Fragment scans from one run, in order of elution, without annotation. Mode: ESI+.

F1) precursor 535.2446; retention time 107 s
mz,intensity
127.0517,10
136.0624,6
180.1355,7
203.1038,7
221.0701,7
261.1329,20
262.1312,9
297.0902,100
298.0920,16
298.2933,5
299.0489,8
299.1081,11
427.4651,6
429.4987,6
498.7321,6
510.0771,6
523.0121,8
533.2227,8

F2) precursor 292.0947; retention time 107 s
mz,intensity
94.9944,47
155.9835,68
159.0314,43
161.8954,89
163.0262,49
169.0417,100
177.0411,49
196.0027,34
205.0125,62
221.0704,43
222.0171,43
245.0876,45
249.0568,47
273.1054,96
273.8909,38
281.8221,57
290.0679,47
290.0879,74

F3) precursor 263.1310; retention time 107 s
mz,intensity
261.1299,100

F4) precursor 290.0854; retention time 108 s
mz,intensity
112.1229,58
133.0160,78
141.0453,31
145.0223,39
177.0429,81
220.0478,61
221.0700,100
227.9618,53
229.1311,63
231.0825,84
232.0790,44
245.0977,72
246.9685,37
247.0827,34
265.0894,98
273.0436,56
288.2034,44
288.3207,39

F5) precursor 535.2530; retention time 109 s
mz,intensity
195.0556,6
244.1299,7
254.1046,7
261.1316,19
264.1391,6
276.8802,7
278.1769,7
291.0804,10
297.0913,100
298.1011,19
326.1310,6
350.8316,8
372.4484,6
408.4661,9
444.2027,7
474.4240,7
479.8494,8
490.9843,8

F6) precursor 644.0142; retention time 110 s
mz,intensity
117.0729,7
183.0305,7
238.0745,8
274.9270,7
321.1234,7
353.9794,9
372.0350,7
376.9589,8
394.1702,6
490.9217,7
522.0045,7
532.7383,9
553.2692,10
562.0054,7
596.4589,7
602.0291,11
624.0262,6
644.0146,100

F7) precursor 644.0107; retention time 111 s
mz,intensity
130.9888,14
193.0545,9
278.1369,8
313.1060,7
394.9001,8
462.9095,7
489.8590,7
500.1353,11
542.8292,7
543.3887,12
548.9550,7
554.6619,12
565.8146,10
586.3082,6
595.4998,7
602.0148,13
641.0026,16
644.0131,100

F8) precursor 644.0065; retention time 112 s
mz,intensity
232.1184,6
233.0431,6
285.9459,5
325.0537,5
365.1431,5
371.0200,5
375.9914,11
463.8090,5
540.0104,6
566.0353,7
574.9919,9
576.7268,5
583.1195,6
602.0146,8
609.0223,6
641.0005,22
641.5032,6
644.0126,100

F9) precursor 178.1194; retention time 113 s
mz,intensity
91.0519,15
104.9846,9
131.0025,12
136.9295,6
148.9864,6
149.0092,6
157.0154,6
158.9598,7
159.0050,7
161.1146,8
178.1227,100

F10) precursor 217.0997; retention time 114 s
mz,intensity
84.9568,44
97.9688,38
107.0823,39
130.9710,37
135.1108,41
172.1335,100
184.9532,42
186.9259,42
188.9779,23
205.9487,31
206.9874,25

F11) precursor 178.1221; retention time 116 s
mz,intensity
90.9463,10
119.0492,26
128.0047,12
150.8942,9
165.9998,6
178.1242,100

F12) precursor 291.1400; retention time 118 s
mz,intensity
120.0821,9
131.9709,8
162.0348,6
190.0838,7
227.0251,13
230.0231,6
249.1810,8
249.8204,8
258.9922,10
259.1124,15
267.0215,7
280.9572,17
291.1400,100

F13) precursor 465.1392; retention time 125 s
mz,intensity
133.0791,12
143.0344,11
155.1059,7
176.0025,7
215.0435,7
265.1448,10
277.0091,8
283.1755,11
300.0352,8
305.1554,7
310.3173,11
339.1344,8
367.9407,7
388.8648,7
462.1375,10
462.2323,11
463.2317,12
465.1414,100

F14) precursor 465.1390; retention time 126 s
mz,intensity
79.0523,9
96.0439,7
117.0683,8
178.9978,14
182.0968,9
183.1168,8
228.9170,8
239.0803,12
253.1632,8
283.1160,7
287.0278,9
315.1228,10
325.1302,11
353.3042,8
390.1500,12
410.7236,8
463.1860,8
465.1376,100

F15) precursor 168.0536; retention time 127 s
mz,intensity
95.0454,3
102.9570,2
109.0662,3
125.0215,3
126.0450,3
126.9525,3
138.0332,9
139.0506,17
140.0596,4
148.0550,5
163.0280,8
168.0533,100

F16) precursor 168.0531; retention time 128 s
mz,intensity
84.9581,2
113.0407,2
114.9703,2
116.9610,2
122.0436,1
126.0438,21
135.0506,8
139.0511,11
140.0424,2
143.0435,2
144.9628,2
146.0360,2
148.0571,9
155.0419,3
162.0047,2
162.9748,2
163.0272,4
168.0531,100

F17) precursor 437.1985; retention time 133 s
mz,intensity
117.0671,5
142.0576,6
161.0016,6
177.1125,7
186.9987,7
199.0736,5
215.1240,10
297.1122,7
305.1484,11
306.0607,8
306.1599,5
349.1842,10
379.2318,6
418.2140,5
419.1575,5
421.4533,15
422.1839,5
437.2000,100

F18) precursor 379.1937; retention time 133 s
mz,intensity
89.0572,7
116.0722,7
154.9272,6
190.0439,6
195.1238,8
209.0411,10
246.0751,8
251.1141,7
315.2947,9
319.9142,8
320.1115,8
322.9110,12
327.1278,7
331.9543,6
355.2097,9
361.1403,22
377.1957,9
379.1895,100

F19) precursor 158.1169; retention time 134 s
mz,intensity
97.0640,7
106.9883,6
112.1122,2
116.9754,3
125.0012,31
128.9546,4
133.9653,6
137.0552,5
142.9858,2
145.9397,5
153.9502,2
158.1154,100

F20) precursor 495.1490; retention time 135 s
mz,intensity
101.0561,7
159.0689,6
193.0500,5
262.8967,6
292.8767,8
305.1364,6
317.1892,6
343.7631,9
344.9849,6
375.2043,16
377.2024,6
397.0370,6
417.1238,5
423.0583,11
425.8212,5
444.0058,6
461.7736,6
495.1460,100

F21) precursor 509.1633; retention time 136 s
mz,intensity
84.0795,5
151.0344,5
159.1129,6
164.9282,13
183.1061,6
201.1260,5
209.0127,6
229.1176,6
263.0819,7
315.0915,6
363.1790,6
375.1970,6
409.9607,6
429.1673,8
438.1689,6
454.4434,5
494.2359,6
509.1612,100

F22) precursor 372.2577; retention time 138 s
mz,intensity
89.0585,15
90.0625,7
133.0845,8
134.0878,8
144.0666,7
148.0803,7
177.1139,12
181.0593,8
211.0573,6
215.1411,8
247.9338,8
327.1989,100
328.2094,20
332.0941,7
349.0116,10
366.1246,7
370.1992,8
372.2569,60

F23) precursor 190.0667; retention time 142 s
mz,intensity
103.0412,8
105.9773,8
126.0488,16
129.0900,19
139.0467,19
144.0249,8
147.0534,10
148.0519,18
152.0592,12
154.9690,7
161.0640,39
165.9800,11
167.9676,7
173.0022,10
181.0405,7
190.0658,100

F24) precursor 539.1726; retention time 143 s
mz,intensity
130.0829,6
137.0586,3
177.0296,5
221.1337,4
243.1186,4
303.1493,4
306.0950,4
310.1859,4
346.6871,4
408.8322,4
419.2254,10
420.2139,4
439.2387,4
455.2303,4
511.1282,4
531.1791,4
537.0563,4
539.1746,100

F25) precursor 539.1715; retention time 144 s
mz,intensity
131.0694,4
239.0839,5
299.0700,5
331.2361,6
341.1248,4
355.0471,4
375.1995,4
399.0760,4
419.2177,8
437.2350,7
439.2406,4
445.0040,3
458.2737,3
459.2288,4
460.2237,4
522.2725,3
537.1423,4
539.1736,100

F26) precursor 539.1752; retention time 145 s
mz,intensity
137.0998,6
153.0063,5
203.1054,5
243.0904,6
263.9896,5
299.1544,5
303.1380,9
363.0485,6
377.1431,6
419.2227,13
436.0331,7
437.2336,6
482.5641,5
490.0266,10
523.2427,7
524.2195,7
537.2190,6
539.1725,100

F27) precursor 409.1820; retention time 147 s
mz,intensity
349.1843,5
407.1881,75
409.1825,100

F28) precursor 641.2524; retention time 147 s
mz,intensity
89.0584,16
133.0847,22
156.0106,11
177.1105,9
271.0307,13
371.2267,100
372.2299,17

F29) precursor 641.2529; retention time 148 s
mz,intensity
89.0587,16
133.0851,22
156.0103,11
177.1105,9
271.0321,12
371.2267,100
372.2310,19

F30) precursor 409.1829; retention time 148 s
mz,intensity
349.1829,11
407.1883,100
409.1859,10

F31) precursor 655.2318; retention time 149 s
mz,intensity
87.0448,6
103.0369,18
133.0853,11
156.0102,16
177.1111,10
207.1222,5
271.0311,22
272.0336,6
367.1970,4
385.2070,100
386.2087,12

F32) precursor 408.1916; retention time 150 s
mz,intensity
349.1823,49
350.1849,8
408.1913,100

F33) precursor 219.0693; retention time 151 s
mz,intensity
124.0328,5
126.0424,10
132.9803,5
133.0139,8
133.0837,6
146.0414,26
147.0364,5
148.0577,8
155.0467,19
159.0482,9
161.0608,19
162.0894,5
168.0512,25
181.0422,5
181.0665,15
190.0690,31
208.0592,5
219.0686,100

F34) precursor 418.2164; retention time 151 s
mz,intensity
87.0425,8
89.0569,8
103.0377,100
103.0744,8
133.0838,7
147.0642,26
191.0896,22
235.1171,18
279.1410,10
305.1579,10
323.1682,8
353.1802,52
354.1814,9
363.1618,67
399.1855,77
400.1873,16
401.1879,6
416.2120,44

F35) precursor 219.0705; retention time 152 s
mz,intensity
126.0248,7
127.0496,5
131.9738,7
139.0523,21
146.0397,11
148.0549,7
151.0292,10
152.0594,9
155.0475,16
168.0559,25
176.9853,8
181.0589,10
190.0668,18
191.1054,6
195.9401,7
219.0671,100

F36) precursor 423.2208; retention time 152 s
mz,intensity
363.1620,12
421.1676,100
423.2208,11

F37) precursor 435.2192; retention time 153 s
mz,intensity
101.0682,14
131.0788,14
148.0762,18
251.0774,12
267.1772,15
270.9700,13
271.8088,12
291.1405,26
292.1069,14
319.1415,14
327.8083,15
331.1317,14
349.1801,26
375.1770,22
415.2390,13
416.0745,12
416.2577,14
435.2189,100

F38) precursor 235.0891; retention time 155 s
mz,intensity
89.0573,16
114.1235,6
134.9720,7
138.0297,9
139.0520,16
147.0354,23
160.0429,32
160.9848,7
178.9991,20
182.0559,21
183.0739,10
204.0718,9
205.0110,10
205.0894,20
207.0522,9
213.0735,9
213.9218,6
235.0908,100

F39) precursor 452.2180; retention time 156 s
mz,intensity
393.2091,56
394.2130,12
452.2178,100

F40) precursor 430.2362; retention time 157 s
mz,intensity
87.0424,11
89.0588,67
103.0376,52
131.0687,8
133.0847,82
134.0879,5
147.0639,13
175.0957,8
177.1107,34
178.1132,4
191.0907,8
221.1375,9
235.1176,7
415.2529,100
416.2585,11
430.2363,9

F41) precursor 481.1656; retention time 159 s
mz,intensity
85.0303,2
133.0802,4
189.0464,3
202.0755,3
291.1127,3
307.0946,2
345.8977,3
393.2083,4
394.1089,3
419.1884,2
422.2271,2
423.1511,10
427.0673,2
432.0342,3
473.7050,3
478.2238,3
479.2454,31
481.1646,100

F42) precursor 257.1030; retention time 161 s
mz,intensity
89.0621,9
116.9636,8
132.9594,9
138.0293,7
139.0356,11
147.0367,50
160.0450,23
179.0008,25
180.0025,12
182.0571,22
192.0055,9
204.0729,30
205.0128,42
207.0106,10
219.0319,7
235.0873,22
249.0417,11
257.1027,100

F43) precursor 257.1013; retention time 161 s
mz,intensity
147.0354,44
160.0468,40
161.0499,24
176.9864,14
178.0041,10
179.0022,16
181.0047,10
181.0604,10
182.0604,23
204.0703,17
205.0157,35
205.0877,15
222.0145,10
231.0298,10
235.0856,16
248.0321,12
249.0383,18
257.1012,100

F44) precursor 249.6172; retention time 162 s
mz,intensity
89.0596,14
100.9888,6
126.0407,7
139.0509,9
145.0169,31
161.0620,28
163.0269,40
174.0721,14
181.0366,18
182.0664,5
183.0775,31
189.0414,10
196.0835,6
205.0913,62
207.0537,44
225.0618,13
227.1034,100
233.0652,28

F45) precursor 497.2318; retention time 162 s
mz,intensity
437.2347,12
495.2400,100
497.2357,32

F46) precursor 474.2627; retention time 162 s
mz,intensity
87.0433,4
89.0587,38
103.0374,11
133.0849,43
177.1114,21
221.1373,7
265.1654,4
459.2796,100
460.2831,15

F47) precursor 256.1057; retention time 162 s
mz,intensity
133.0158,9
139.0525,8
147.0371,40
160.0443,9
160.9897,8
161.0643,21
168.0514,8
178.9991,15
183.0783,33
196.0859,15
204.0703,12
205.0132,9
205.0909,9
207.0539,11
225.0897,13
227.1035,11
251.0797,10
256.1079,100

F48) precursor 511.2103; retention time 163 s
mz,intensity
169.1187,2
183.1217,2
225.0725,2
233.0687,5
251.0772,3
252.0838,2
291.1145,2
293.0671,5
311.0394,2
319.1904,2
365.1568,3
393.2048,2
394.2247,3
394.9774,2
409.1784,2
508.2342,2
509.2191,19
511.2111,100

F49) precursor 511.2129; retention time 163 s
mz,intensity
451.2134,12
509.2200,100
511.2191,10

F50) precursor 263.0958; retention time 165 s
mz,intensity
103.0373,8
120.0288,6
130.9802,6
138.0357,8
139.0479,9
144.0667,7
151.0249,9
161.0633,7
168.0538,24
181.0603,9
183.0742,12
203.0777,13
207.0512,7
212.0791,9
225.0850,22
234.0983,13
240.0915,21
263.0967,100

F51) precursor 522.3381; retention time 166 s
mz,intensity
89.0587,41
133.0848,44
177.1111,24
221.1366,8
503.3066,100
504.3092,21
505.3104,5
520.3328,87
522.3386,5

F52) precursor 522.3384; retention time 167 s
mz,intensity
89.0587,41
133.0850,43
177.1110,21
221.1373,8
265.1641,4
271.1294,5
503.3062,100
504.3096,22
505.3112,4
520.3328,94
522.3375,5

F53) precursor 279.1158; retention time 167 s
mz,intensity
89.0578,23
116.9632,17
120.0786,39
137.0332,10
138.0043,7
138.0316,18
147.0348,76
160.0458,26
160.9879,13
178.9999,23
182.0611,18
204.0700,18
205.0142,29
231.0318,14
249.0397,36
250.0455,8
263.0575,9
279.1169,100

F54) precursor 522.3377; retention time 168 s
mz,intensity
89.0587,47
133.0848,48
177.1118,22
221.1367,8
503.3060,100
504.3094,22
505.3113,5
520.3325,89
522.3381,5

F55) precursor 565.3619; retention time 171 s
mz,intensity
89.0587,49
133.0850,50
177.1106,23
221.1369,7
265.1640,5
547.3322,100
548.3355,27
549.3378,6
565.3619,42

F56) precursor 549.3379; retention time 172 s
mz,intensity
87.0429,5
89.0586,53
131.0692,5
133.0847,79
134.0881,6
175.0951,5
177.1109,56
178.1146,5
221.1369,20
265.1638,11
309.1896,8
353.2158,6
503.3059,6
547.3322,100
549.3384,7

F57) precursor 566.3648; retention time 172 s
mz,intensity
89.0586,38
133.0849,41
177.1111,16
221.1375,4
547.3323,69
548.3355,17
549.3375,4
564.3585,100
566.3649,6

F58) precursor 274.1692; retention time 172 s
mz,intensity
80.0532,7
89.0583,100
90.0630,5
102.0666,10
111.0728,7
118.0838,5
124.0781,32
131.0747,6
133.0851,58
134.0855,7
146.0895,8
155.1041,5
164.1001,7
177.1091,10
178.1178,4
199.1227,7
274.1688,11

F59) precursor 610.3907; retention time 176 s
mz,intensity
89.0586,24
133.0848,26
177.1117,12
591.3588,46
592.3628,12
608.3859,100
610.3918,7

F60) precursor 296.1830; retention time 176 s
mz,intensity
80.0534,17
87.0432,5
89.0586,100
102.0669,29
111.0725,6
124.0810,19
133.0847,75
134.0898,6
146.0943,5
155.0988,19
177.1104,29
199.1234,4
221.1381,6

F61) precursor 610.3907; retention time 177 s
mz,intensity
89.0587,25
133.0849,28
177.1113,11
591.3591,44
592.3625,12
608.3854,100
610.3914,7

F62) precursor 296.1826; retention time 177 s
mz,intensity
80.0544,19
87.0423,8
89.0584,98
102.0662,37
111.0708,5
124.0802,43
133.0844,100
134.0883,6
146.0934,13
155.0981,19
164.1090,6
177.1111,37
178.1129,6
199.1254,6
221.1374,5
239.1460,6

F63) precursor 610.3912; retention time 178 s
mz,intensity
89.0585,27
133.0848,28
177.1114,12
591.3587,45
592.3615,13
608.3855,100
610.3918,7

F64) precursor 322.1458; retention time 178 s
mz,intensity
89.0574,9
133.0844,5
134.9747,5
144.0684,8
152.0576,5
164.0705,7
181.0597,15
182.0602,7
183.0778,5
189.0407,9
205.0905,18
207.0532,8
225.0901,5
233.0639,10
235.0861,5
249.1156,13
300.1313,7
322.1453,100

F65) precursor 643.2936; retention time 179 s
mz,intensity
525.2901,4
583.2947,15
584.2941,5
641.2982,100
643.2939,20

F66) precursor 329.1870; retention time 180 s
mz,intensity
89.0583,100
90.0621,7
133.0852,53
144.0757,42
166.0893,40
177.1099,21
178.1159,4
188.1022,27
210.1136,5
221.1378,11
232.1306,5
283.1743,5

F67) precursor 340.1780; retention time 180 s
mz,intensity
89.0594,1
90.0631,1
133.0855,1
144.0772,1
166.0882,1
177.1121,1
188.0974,1
189.1042,1
243.1196,1
329.6875,1
337.1509,1
337.6731,1
338.1730,4
338.6762,1
340.1782,100

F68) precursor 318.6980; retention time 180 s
mz,intensity
80.0532,18
89.0586,100
90.0621,4
102.0665,25
111.0732,4
124.0797,19
133.0851,95
146.0929,13
155.0984,23
177.1112,41
199.1258,5
221.1367,8

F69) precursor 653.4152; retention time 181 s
mz,intensity
87.0427,6
89.0586,49
133.0850,52
177.1112,21
221.1376,5
265.1641,4
635.3849,100
636.3890,30
637.3931,9
653.4147,100

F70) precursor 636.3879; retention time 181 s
mz,intensity
87.0428,12
89.0585,95
90.0619,5
131.0692,6
133.0845,100
134.0882,6
175.0960,7
177.1110,57
178.1146,6
221.1374,18
265.1635,11
283.1749,5
309.1900,9
353.2171,8
397.2420,5
441.2672,5
591.3589,4
636.3879,48

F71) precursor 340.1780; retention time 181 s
mz,intensity
89.0582,2
133.0876,1
144.0780,1
166.0875,1
177.1091,1
233.0734,1
337.6667,1
338.1671,3
340.1782,100

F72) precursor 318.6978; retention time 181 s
mz,intensity
80.0534,19
89.0586,96
90.0625,4
102.0671,23
111.0727,4
124.0795,26
133.0848,100
146.0930,11
155.0989,26
177.1118,34
199.1251,5
221.1384,7

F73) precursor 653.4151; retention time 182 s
mz,intensity
87.0435,4
89.0584,47
131.0707,4
133.0848,54
134.0880,5
177.1112,25
221.1376,7
309.1888,4
635.3848,87
636.3884,31
637.3919,7
650.3679,5
653.4147,100

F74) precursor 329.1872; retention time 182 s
mz,intensity
89.0580,100
133.0844,58
134.0900,13
144.0753,49
145.0806,11
147.1123,4
166.0904,23
177.1131,13
178.1187,6
188.1050,13
210.1159,6
221.1362,5
283.1764,10
304.1389,4
309.1986,5

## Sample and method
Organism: Homo sapiens
Acquired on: maXis impact HD
Extract: 90% ethanol-water
Method: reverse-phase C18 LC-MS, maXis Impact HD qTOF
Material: stool (fecal swab)
Dataset: American Gut Phase 1 - Metabolomics
